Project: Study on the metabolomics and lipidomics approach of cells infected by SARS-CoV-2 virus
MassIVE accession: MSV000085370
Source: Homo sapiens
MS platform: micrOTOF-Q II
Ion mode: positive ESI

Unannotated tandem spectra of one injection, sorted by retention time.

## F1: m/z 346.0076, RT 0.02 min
mz         I(rel) (%)
305.073    14.3
304.231    4.9
303.977    5.2
303.018    21.1
302.020    89.9
301.026    9.4
288.336    8.8
276.038    12.3
258.031    11.4
257.832    5.2
189.804    14.3
187.015    10.1
175.023    12.0
174.013    14.0
171.029    12.7
154.051    6.2
147.010    8.8
140.980    10.4
136.087    5.2
134.990    11.4
130.959    13.6
122.019    4.9
116.979    25.0
113.096    13.3
112.096    100.0
111.085    23.0
110.055    11.7
102.972    12.0
99.949     5.2
99.083     45.1
98.079     10.4
97.069     23.7
96.035     14.3
92.900     3.6
90.943     10.7

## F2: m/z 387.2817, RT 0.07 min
mz         I(rel) (%)
385.224    9.3
367.324    30.2
352.282    18.6
346.024    20.9
342.718    12.4
339.039    27.1
325.026    31.0
323.992    20.9
312.046    6.2
292.900    29.5
291.043    35.7
290.931    4.7
289.207    48.8
278.821    13.9
271.216    95.4
253.189    31.0
231.141    21.7
159.119    34.1
143.082    39.5
132.078    28.7
123.082    38.0
122.853    11.6
119.092    41.1
111.039    36.4
109.061    100.0
108.018    20.9
105.064    18.6
98.060     34.9
97.057     29.5

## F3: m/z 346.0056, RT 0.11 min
mz         I(rel) (%)
305.017    8.3
303.148    3.1
303.015    23.0
302.815    1.6
302.014    100.0
301.836    3.3
301.372    4.5
300.927    2.4
299.063    7.3
289.172    9.6
269.947    9.4
258.027    20.4
257.044    7.5
127.983    6.7
127.013    6.7
125.994    7.5
117.992    3.9
117.007    8.8
114.968    9.4
114.109    1.8
113.959    6.3
113.086    11.4
112.955    7.3
112.100    79.4
111.123    13.2
100.946    6.7
99.091     18.9
98.928     2.6
97.083     8.1
84.956     4.5

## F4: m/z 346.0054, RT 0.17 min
mz         I(rel) (%)
346.006    25.9
319.874    8.1
312.163    6.8
303.034    28.5
302.895    11.7
302.749    3.6
302.298    6.5
302.015    100.0
301.760    5.5
301.244    3.9
300.013    14.2
286.110    13.9
261.055    12.3
258.021    54.7
137.048    13.3
132.973    12.9
131.969    23.0
124.957    3.6
114.050    15.9
112.105    25.2
101.954    7.8
100.960    11.7
99.942     12.9
99.097     10.4
98.070     12.3
97.071     17.8
91.949     13.6

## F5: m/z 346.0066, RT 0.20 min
mz         I(rel) (%)
307.887    5.3
305.008    11.7
304.790    5.1
304.028    11.5
303.034    22.1
302.915    6.7
302.025    100.0
301.160    2.9
271.756    2.7
259.016    9.3
258.025    23.7
257.925    2.9
229.991    13.3
174.010    8.3
168.068    9.1
159.960    9.1
156.973    13.1
145.989    11.2
132.980    8.0
131.964    10.4
115.966    6.4
114.970    6.7
113.095    9.9
113.033    2.7
112.099    31.7
112.025    3.2
111.089    13.3
110.114    5.1
99.087     15.2
97.071     33.6
83.042     4.0
56.941     1.6

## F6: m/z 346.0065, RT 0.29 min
mz         I(rel) (%)
344.098    7.2
310.980    1.6
307.886    2.8
305.019    5.8
303.030    18.2
302.017    67.5
301.025    8.6
300.036    10.5
295.172    2.8
290.743    3.3
260.026    3.3
258.026    29.2
257.849    2.3
187.006    9.6
160.968    2.1
132.941    3.0
132.000    3.7
121.087    4.7
115.968    9.6
112.095    100.0
111.088    26.6
106.046    10.3
101.957    10.0
100.945    5.8
97.993     2.8
97.070     17.5

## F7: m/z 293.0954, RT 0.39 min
mz         I(rel) (%)
293.092    50.8
179.934    29.2
160.060    57.5
132.064    100.0
114.054    41.7
113.988    33.3

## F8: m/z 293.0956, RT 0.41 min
mz         I(rel) (%)
293.093    74.0
160.955    20.8
160.052    52.6
132.064    100.0
121.026    28.6
114.057    43.5
113.960    25.3
102.050    19.5

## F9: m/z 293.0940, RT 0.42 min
mz         I(rel) (%)
257.200    12.1
160.063    48.3
133.969    20.7
132.058    100.0
115.988    21.8
114.050    6.9

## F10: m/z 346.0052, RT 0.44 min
mz         I(rel) (%)
331.394    4.1
309.950    5.0
305.151    4.7
303.244    4.1
303.023    19.7
302.149    9.1
302.022    100.0
300.679    2.3
296.835    9.4
261.007    8.5
258.031    40.5
230.019    17.3
218.110    1.5
157.095    10.9
156.088    7.6
154.008    9.7
146.993    16.4
140.015    5.6
131.001    7.6
121.058    10.9
118.967    14.4
118.048    3.5
117.957    12.0
116.941    10.3
112.100    61.0
111.089    26.7
99.963     11.1
99.083     33.1
98.078     5.3
97.964     10.3
97.121     3.8
97.072     2.3

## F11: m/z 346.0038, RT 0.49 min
mz         I(rel) (%)
329.009    7.3
303.820    3.1
303.258    2.4
303.030    26.8
302.016    100.0
301.710    4.0
300.011    14.9
299.898    5.9
284.002    7.0
258.059    8.6
257.762    2.2
256.966    2.0
254.054    8.3
186.001    8.1
183.976    7.9
173.984    7.9
159.012    8.8
145.969    8.6
144.008    9.9
133.989    4.4
132.972    8.6
131.972    11.4
130.971    4.4
127.974    5.5
125.984    5.1
116.992    8.1
115.970    11.2
114.080    10.8
113.098    8.8
112.102    65.9
102.085    5.5
100.950    25.5
99.084     11.6
98.854     4.2
97.072     26.1
50.978     6.4

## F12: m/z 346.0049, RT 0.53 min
mz         I(rel) (%)
346.001    23.5
327.207    9.6
313.779    5.4
307.132    5.4
304.784    5.4
303.969    2.7
303.013    23.5
302.020    100.0
301.772    1.9
300.018    30.9
285.019    18.9
260.024    15.1
258.032    47.1
203.965    10.4
114.893    8.9
113.101    32.1
112.106    50.2
111.089    28.6
110.965    3.1
101.020    6.2
99.937     16.6
99.091     29.7
97.073     54.8

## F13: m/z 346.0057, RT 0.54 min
mz         I(rel) (%)
303.024    5.5
302.016    39.4
301.257    2.4
300.000    7.8
260.074    1.8
256.043    5.7
229.990    7.3
158.013    8.2
132.044    7.5
116.952    7.5
114.971    7.3
114.093    2.4
113.011    1.8
112.096    100.0
111.085    15.9
99.086     7.3
98.080     6.3
97.093     7.5

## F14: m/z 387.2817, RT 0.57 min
mz         I(rel) (%)
385.368    21.2
369.226    29.5
359.334    24.7
345.979    25.3
330.078    6.9
324.276    16.4
298.847    26.7
289.343    9.6
287.710    10.3
271.204    100.0
270.940    27.4
133.152    15.1
132.910    6.2
128.923    4.8
109.137    12.3
109.067    37.0
105.067    37.7
95.072     19.9
92.055     33.6

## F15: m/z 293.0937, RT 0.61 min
mz         I(rel) (%)
160.061    100.0
132.059    51.8
113.983    12.4
111.071    38.0
102.052    23.4
101.056    29.2

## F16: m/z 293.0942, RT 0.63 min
mz         I(rel) (%)
161.063    48.7
160.078    21.8
132.069    91.0
114.946    19.2
114.050    19.2
102.051    100.0
97.068     17.9

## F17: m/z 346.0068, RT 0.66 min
mz         I(rel) (%)
346.003    30.6
342.400    2.4
337.293    8.7
306.257    3.5
304.931    4.5
304.020    15.6
302.289    9.0
302.008    63.2
301.866    4.5
301.698    11.1
284.014    13.5
258.036    56.9
257.271    7.3
256.030    15.3
243.999    6.6
175.946    7.6
171.010    9.7
143.000    10.1
126.888    8.3
116.152    7.6
115.934    2.8
113.972    11.8
112.094    100.0
111.983    19.1
111.087    76.0
100.952    25.0
98.075     27.1
97.065     41.7
84.955     24.0

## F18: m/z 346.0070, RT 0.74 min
mz         I(rel) (%)
343.030    9.1
304.923    4.7
304.352    11.4
303.318    6.7
303.126    12.6
303.015    48.0
302.024    100.0
301.157    4.7
301.040    17.7
284.032    11.8
270.828    17.3
258.019    29.9
256.021    7.5
246.053    15.7
171.998    18.1
155.991    9.4
146.005    9.4
116.005    16.5
115.060    3.1
113.130    14.6
112.100    46.1
112.016    2.8
111.073    4.3
110.962    5.1
97.070     22.4
95.052     18.5
86.119     12.6

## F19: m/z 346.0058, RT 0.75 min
mz         I(rel) (%)
344.018    16.3
309.323    7.4
305.874    7.4
305.680    6.9
305.196    5.9
304.028    19.7
303.012    18.7
302.022    100.0
301.859    5.9
281.828    17.2
261.030    18.2
258.036    73.9
188.015    18.7
172.027    16.7
157.052    15.8
133.975    13.3
130.993    15.3
130.007    18.2
118.981    8.4
117.995    18.7
116.981    27.1
113.098    33.5
112.098    87.7
111.089    58.1
105.070    23.2
101.966    17.7
99.916     4.4
99.099     5.4
98.061     22.7
97.072     26.1
95.048     18.7

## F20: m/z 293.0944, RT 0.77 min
mz         I(rel) (%)
243.905    16.8
163.055    15.0
161.096    9.7
160.063    40.7
133.972    31.9
132.924    11.5
132.061    100.0
115.056    29.2
114.048    83.2
102.058    38.9
101.040    25.7

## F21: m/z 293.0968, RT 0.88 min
mz         I(rel) (%)
293.100    100.0
273.003    29.7
217.815    4.8
160.057    22.4
132.066    85.4
114.062    18.2

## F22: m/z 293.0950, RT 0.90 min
mz         I(rel) (%)
270.967    22.0
161.114    8.7
160.065    22.0
152.886    14.7
149.019    12.8
142.120    9.6
132.062    100.0
131.988    6.0
115.956    20.6
114.061    9.2
113.952    29.8
109.096    25.2
106.971    5.5
102.052    86.2
101.048    20.6
86.060     10.6

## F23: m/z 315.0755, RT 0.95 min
mz         I(rel) (%)
252.235    62.5
141.109    75.0
63.400     100.0

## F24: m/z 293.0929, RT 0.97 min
mz         I(rel) (%)
247.084    31.6
160.068    43.0
134.001    27.2
132.060    100.0
125.079    10.8
115.059    3.8
114.049    10.8
105.066    31.0

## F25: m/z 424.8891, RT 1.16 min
mz         I(rel) (%)
418.889    12.0
410.270    6.0
398.921    6.3
386.004    5.3
378.162    2.7
370.405    1.9
368.925    1.2
365.087    9.4
345.926    6.7
313.798    3.4
311.979    8.2
307.069    8.4
302.926    6.0
302.085    2.7
300.939    9.6
295.866    9.2
292.943    8.4
292.360    2.2
291.910    9.9
290.934    9.9
289.935    9.2
289.087    2.7
288.923    100.0
262.084    1.7
260.927    8.2
256.939    12.8
158.991    10.8
151.972    7.5
119.940    3.9
111.082    2.7
110.969    11.6
108.940    7.2
106.948    12.0
96.917     12.3
90.931     3.6

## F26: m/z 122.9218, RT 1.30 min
mz         I(rel) (%)
88.458     81.2
75.752     100.0

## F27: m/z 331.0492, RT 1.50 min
mz         I(rel) (%)
331.053    100.0
329.394    1.4
329.314    1.5
329.087    3.0
314.105    3.4
305.062    5.4
295.944    2.8
294.272    0.6
288.058    4.0
287.055    17.6
269.053    2.2
248.267    5.0
224.134    1.7
131.990    0.7
131.878    2.0
127.996    1.4
114.061    2.5
99.087     3.4
98.913     4.1
96.916     4.6

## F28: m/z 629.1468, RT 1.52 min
mz         I(rel) (%)
629.139    2.2
412.969    1.5
339.066    2.2
338.062    13.4
337.060    100.0
316.078    1.9
315.079    15.1
279.054    3.9

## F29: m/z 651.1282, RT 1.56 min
mz         I(rel) (%)
651.131    22.3
403.003    2.0
381.009    2.1
360.047    5.7
359.041    49.4
353.044    1.0
337.056    2.5
317.089    4.0
316.084    6.0
315.769    1.1
315.078    100.0
302.038    1.4
301.039    5.0
287.054    2.0
283.032    1.1
270.039    1.8
269.048    6.8
255.027    1.8

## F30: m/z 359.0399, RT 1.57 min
mz         I(rel) (%)
359.040    100.0
357.083    2.5
331.063    4.5
315.062    1.8
314.760    2.9
313.052    5.8
304.375    0.6
301.023    11.9
297.014    1.9
293.103    4.2
271.060    3.7
269.049    15.3
255.042    4.9
160.062    5.3
131.995    2.6
115.975    1.9

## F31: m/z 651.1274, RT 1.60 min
mz         I(rel) (%)
651.133    23.5
604.178    1.3
564.016    2.0
434.946    1.0
403.000    2.8
381.035    2.3
361.032    3.0
360.046    8.5
359.043    53.2
355.046    1.8
337.061    1.7
323.658    1.3
320.247    1.0
317.078    5.0
316.087    6.7
315.077    100.0
314.907    1.7
301.034    5.3
295.106    1.4
293.084    1.7
288.065    1.2
287.057    1.6
280.054    1.2
274.047    1.1
271.065    1.2
270.063    1.6
269.049    10.6
257.042    1.1
204.045    1.4
120.111    1.1
110.099    1.0

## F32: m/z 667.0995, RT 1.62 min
mz         I(rel) (%)
667.096    38.9
583.212    2.5
569.096    2.5
561.940    2.2
547.058    2.7
500.981    2.0
500.018    2.7
479.186    2.2
465.363    2.1
454.917    2.7
418.978    2.2
398.005    2.7
397.018    3.0
385.980    2.1
377.019    20.8
376.912    2.4
376.035    8.0
375.015    100.0
361.044    1.9
355.108    2.7
354.033    2.0
349.019    2.9
338.177    2.9
338.080    1.9
337.047    2.1
333.073    2.5
331.051    24.3
317.109    4.5
316.997    3.1
316.081    12.8
315.078    50.2
301.013    1.8
275.961    3.4
257.091    2.7
205.998    2.9
146.019    2.0

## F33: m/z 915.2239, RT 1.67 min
mz         I(rel) (%)
855.048    5.4
842.301    16.3
756.736    5.4
749.103    9.2
738.450    6.8
703.450    6.8
651.129    11.6
645.081    13.3
627.126    5.8
626.093    13.9
625.700    5.4
625.132    21.4
624.169    8.2
480.215    6.8
428.956    13.3
397.686    5.8
381.050    10.9
375.025    12.2
360.964    5.4
353.436    7.8
353.017    26.5
341.833    6.8
334.737    8.8
334.271    6.1
334.043    10.9
333.188    18.0
333.045    100.0
332.057    65.0
331.058    93.6
330.758    5.4
319.073    17.0
317.167    6.1
315.069    57.8
293.090    10.9
284.960    5.8
271.053    11.9

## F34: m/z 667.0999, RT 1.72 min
mz         I(rel) (%)
667.098    25.8
665.054    2.3
634.121    4.0
619.407    1.6
501.964    3.2
486.570    1.9
459.698    4.7
442.475    2.4
422.014    2.2
377.009    12.4
376.836    1.6
376.030    17.1
375.278    2.5
375.013    100.0
373.258    1.6
371.048    4.1
370.003    3.9
360.051    3.5
355.034    2.4
353.045    10.8
348.049    5.1
335.067    3.2
333.154    3.2
331.151    3.8
331.047    24.6
324.662    1.6
318.948    5.3
316.084    7.6
315.206    5.1
315.079    27.4
314.829    3.3
313.731    3.8
309.068    2.7
299.056    2.2
293.077    1.7
287.059    5.2

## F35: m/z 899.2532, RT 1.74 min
mz         I(rel) (%)
713.043    4.5
711.059    2.0
684.065    4.5
609.152    10.4
608.174    6.5
607.166    3.9
452.329    4.5
415.381    2.8
359.037    6.7
331.069    3.3
322.811    4.1
319.097    7.1
317.079    35.1
316.082    54.1
315.935    3.0
315.800    3.9
315.184    22.1
315.081    100.0
314.329    2.4
314.124    2.4
307.829    5.0
297.362    1.7
294.095    6.7
293.097    21.8
292.805    3.0
125.097    5.0

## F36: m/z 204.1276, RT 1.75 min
mz         I(rel) (%)
145.048    68.6
144.094    38.0
114.089    25.6
113.017    60.4
111.875    5.0
102.084    100.0
85.027     89.3

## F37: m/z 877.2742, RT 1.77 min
mz         I(rel) (%)
855.630    7.4
765.987    11.6
711.789    3.2
711.247    4.5
711.046    11.9
676.048    11.0
645.119    11.9
587.181    7.1
489.262    17.1
456.947    11.3
403.809    3.5
400.027    11.3
360.076    5.8
353.064    10.6
333.045    5.5
332.156    4.5
302.035    8.1
295.112    5.2
294.105    57.8
293.879    2.6
293.696    5.8
293.100    100.0
292.993    8.7
292.728    3.9
292.239    4.5
160.060    4.2
131.996    13.5

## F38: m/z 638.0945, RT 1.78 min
mz         I(rel) (%)
512.909    1.5
472.993    1.6
458.021    1.2
410.953    2.0
387.955    1.2
381.005    1.9
376.020    1.1
358.002    1.4
349.019    4.0
348.071    4.9
347.012    6.0
346.018    1.6
297.339    1.0
295.095    2.5
294.100    12.8
293.097    100.0
161.118    1.7
160.064    3.7
141.103    1.5
136.065    1.3
133.061    1.0
132.066    10.8
114.049    3.4

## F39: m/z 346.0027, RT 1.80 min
mz         I(rel) (%)
303.015    42.1
302.026    100.0
301.912    12.4
300.734    4.1
288.048    30.3
270.989    18.6
261.016    15.2
260.245    4.1
260.008    31.0
258.025    45.5
144.148    13.8
141.051    25.5
136.070    26.2
116.968    18.6
112.106    81.4
111.082    54.5
110.062    24.1
99.069     4.8
97.072     75.2

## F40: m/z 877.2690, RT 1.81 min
mz         I(rel) (%)
835.216    9.2
693.307    2.5
689.214    7.2
684.256    6.2
677.172    5.0
676.375    3.2
676.026    9.7
651.061    6.5
645.237    3.0
629.165    7.0
585.418    9.2
539.399    1.7
376.162    2.0
353.040    2.7
316.070    9.5
295.863    2.5
294.721    5.5
294.106    27.6
293.737    1.2
293.089    100.0
292.827    2.5
134.076    3.5
61.085     2.0
